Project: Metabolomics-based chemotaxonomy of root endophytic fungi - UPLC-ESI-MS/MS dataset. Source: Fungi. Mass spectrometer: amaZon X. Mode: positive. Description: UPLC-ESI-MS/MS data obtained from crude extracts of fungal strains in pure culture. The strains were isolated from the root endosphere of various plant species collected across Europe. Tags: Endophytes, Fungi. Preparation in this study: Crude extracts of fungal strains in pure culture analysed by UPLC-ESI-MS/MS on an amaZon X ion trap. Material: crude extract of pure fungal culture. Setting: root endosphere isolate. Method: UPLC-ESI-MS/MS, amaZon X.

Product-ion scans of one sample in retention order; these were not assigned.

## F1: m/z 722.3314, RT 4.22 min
414.131	5
456.272	5
558.400	5
576.391	5
704.328	100
704.481	11
705.356	47
706.237	12
706.471	8
720.172	6

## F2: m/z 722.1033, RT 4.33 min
574.151	12
575.175	13
702.221	10
702.506	10
703.340	19
704.349	40
705.497	10
706.373	22
720.313	100
720.497	19

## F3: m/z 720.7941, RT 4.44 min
361.928	19
412.093	94
414.252	17
574.307	100
575.241	33
576.253	55
600.086	27
650.087	28
701.132	25
702.304	17

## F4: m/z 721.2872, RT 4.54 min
412.089	23
414.103	37
415.088	9
574.237	61
575.184	23
576.235	100
577.261	32
704.334	96
704.530	11
705.373	48

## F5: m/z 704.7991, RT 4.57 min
364.130	2
365.053	2
378.111	7
396.139	33
397.129	13
558.215	100
558.450	8
559.257	31
560.216	8
560.392	3

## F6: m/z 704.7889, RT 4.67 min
378.120	15
396.089	45
397.009	20
445.929	16
517.834	17
558.185	100
559.227	75
627.116	20
673.053	15
687.303	19

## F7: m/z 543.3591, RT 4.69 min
252.855	8
253.834	6
337.859	12
355.022	5
397.899	100
398.959	25
482.885	12
483.083	7
484.048	6
509.804	7

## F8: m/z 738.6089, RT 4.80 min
380.049	32
397.051	37
414.238	18
430.052	35
592.284	100
593.295	39
692.456	40
719.202	25
720.328	71
721.281	32

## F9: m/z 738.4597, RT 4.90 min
354.106	61
384.992	43
396.151	38
430.147	39
594.195	37
698.116	43
719.232	57
721.208	100
722.355	49
736.372	72

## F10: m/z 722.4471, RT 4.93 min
367.968	14
398.137	26
412.143	17
414.161	23
415.242	24
576.066	16
576.286	29
628.146	14
704.323	100
706.273	17

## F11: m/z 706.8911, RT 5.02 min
380.148	6
381.185	3
398.157	42
399.174	16
400.208	3
560.285	100
560.496	27
561.255	46
561.474	4
562.252	10

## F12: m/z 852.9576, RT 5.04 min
398.133	27
398.333	3
399.224	10
400.149	3
706.394	100
706.591	7
707.388	57
707.558	5
708.411	21
709.546	3

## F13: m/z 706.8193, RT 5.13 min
366.073	3
380.166	6
381.203	1
398.129	38
399.189	7
560.259	100
560.534	2
561.232	36
561.507	4
562.280	6

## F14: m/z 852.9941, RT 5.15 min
366.084	3
398.197	20
399.156	11
560.177	2
589.149	3
706.378	100
707.387	65
708.359	18
708.603	3
709.438	2

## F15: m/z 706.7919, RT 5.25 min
366.246	2
380.049	5
380.305	2
381.148	3
398.135	38
399.130	11
560.263	100
560.636	2
561.273	41
562.299	8

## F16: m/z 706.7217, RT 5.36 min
380.116	5
398.151	40
399.136	12
558.238	3
559.251	4
560.259	100
560.578	3
561.250	46
562.310	6
704.352	9

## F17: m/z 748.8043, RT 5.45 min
398.111	66
399.133	35
560.254	100
561.331	36
588.245	80
589.290	50
602.275	42
688.185	60
688.412	98
689.343	52

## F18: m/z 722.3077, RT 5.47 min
412.147	6
413.099	3
574.292	15
575.289	10
576.279	4
704.384	4
705.303	2
705.482	2
720.390	100
720.651	6

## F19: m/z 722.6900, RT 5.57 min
204.077	11
576.257	9
634.251	5
662.273	5
690.322	76
691.342	37
704.345	100
705.366	52
706.302	11
720.356	9

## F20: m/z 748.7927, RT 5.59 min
380.133	4
398.158	7
399.147	4
526.213	4
588.261	5
602.287	100
603.327	48
604.264	7
688.382	18
732.470	8

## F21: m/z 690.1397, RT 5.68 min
225.026	36
408.062	17
446.011	33
464.010	21
496.087	26
575.172	57
576.206	18
656.222	13
672.212	100
673.220	16

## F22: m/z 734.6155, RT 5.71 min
268.991	38
424.045	55
485.178	40
537.147	46
588.273	57
588.973	100
654.209	48
658.906	46
699.943	49
715.116	38

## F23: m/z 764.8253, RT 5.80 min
380.110	6
440.135	9
441.134	7
526.244	20
618.287	100
619.273	40
620.402	13
688.323	30
688.505	9
689.322	15

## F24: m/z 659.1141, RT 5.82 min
225.010	18
482.148	5
545.159	17
546.170	5
547.106	5
609.249	10
610.278	6
640.265	100
641.227	39
642.248	17

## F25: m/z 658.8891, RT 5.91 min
225.043	29
416.029	10
482.094	8
545.179	34
546.164	12
609.244	8
624.248	6
640.268	100
641.234	35
642.259	7

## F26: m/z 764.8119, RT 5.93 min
365.930	33
380.134	42
440.238	64
527.240	25
618.266	100
618.443	26
619.344	39
688.373	55
711.212	28
745.367	37

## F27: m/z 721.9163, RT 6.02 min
213.026	27
377.052	56
395.146	32
413.059	38
575.303	45
610.207	35
686.241	29
703.362	100
704.297	47
705.271	54

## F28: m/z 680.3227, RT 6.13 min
430.038	18
459.048	32
473.119	100
474.089	46
501.143	22
504.171	17
529.089	16
592.076	15
649.212	42
650.275	36

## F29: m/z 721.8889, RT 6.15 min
415.065	100
473.085	32
642.169	37
664.536	34
678.168	35
694.402	33
702.218	37
703.467	37
704.438	55
705.230	47

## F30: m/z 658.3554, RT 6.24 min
224.979	56
496.067	14
527.112	18
543.085	59
544.075	21
545.137	100
546.117	32
626.193	13
627.152	16
640.170	30
